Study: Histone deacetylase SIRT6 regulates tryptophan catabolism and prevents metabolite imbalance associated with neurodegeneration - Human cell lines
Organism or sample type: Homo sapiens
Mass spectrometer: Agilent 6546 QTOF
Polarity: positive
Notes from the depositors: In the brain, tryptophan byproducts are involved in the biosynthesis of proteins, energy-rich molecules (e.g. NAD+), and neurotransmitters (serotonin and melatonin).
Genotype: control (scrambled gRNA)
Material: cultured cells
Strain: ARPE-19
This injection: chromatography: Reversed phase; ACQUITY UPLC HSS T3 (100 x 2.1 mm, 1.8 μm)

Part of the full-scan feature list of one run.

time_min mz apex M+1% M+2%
1.81 415.876 3.3e4 - -
1.81 294.956 3.2e4 - -
1.81 814.941 3.1e4 - -
1.81 417.874 3.1e4 - -
1.81 831.920 2.9e4 - -
1.81 376.894 2.5e4 - -
1.81 338.920 2.4e4 - -
1.81 475.831 2.1e4 - -
1.81 432.855 2.1e4 - -
1.81 434.852 2.1e4 - -
1.81 332.912 2.1e4 - -
1.81 293.951 1.9e4 - -
1.81 492.810 1.7e4 - -
1.83 150.058 1.2e5 - -
1.83 262.128 9.1e4 - -
1.83 230.096 3.5e4 - -
1.83 552.969 2.6e4 33 -
1.83 175.107 2.2e4 - -
1.85 450.018 1.2e5 15 -
1.85 471.999 9.1e4 - -
1.85 428.036 6.8e4 - -
1.85 493.981 5.5e4 - -
1.85 171.026 5.2e4 - -
1.85 551.939 2.8e4 - -
1.85 247.128 1.6e4 - -
1.87 382.996 1.3e5 - -
1.87 291.928 1.2e5 - -
1.87 205.068 9.8e4 - -
1.87 131.118 9.8e4 - -
1.87 168.005 8.9e4 - -
1.87 347.889 8.4e4 - -
1.87 349.886 8.4e4 - -
1.87 407.845 5.8e4 - -
1.87 702.989 5.8e4 - -
1.87 724.971 5.4e4 - -
1.87 264.045 5.4e4 - -
1.87 247.946 5.3e4 - -
1.87 746.954 5.0e4 - -
1.87 405.847 4.6e4 - -
1.87 384.993 4.4e4 - -
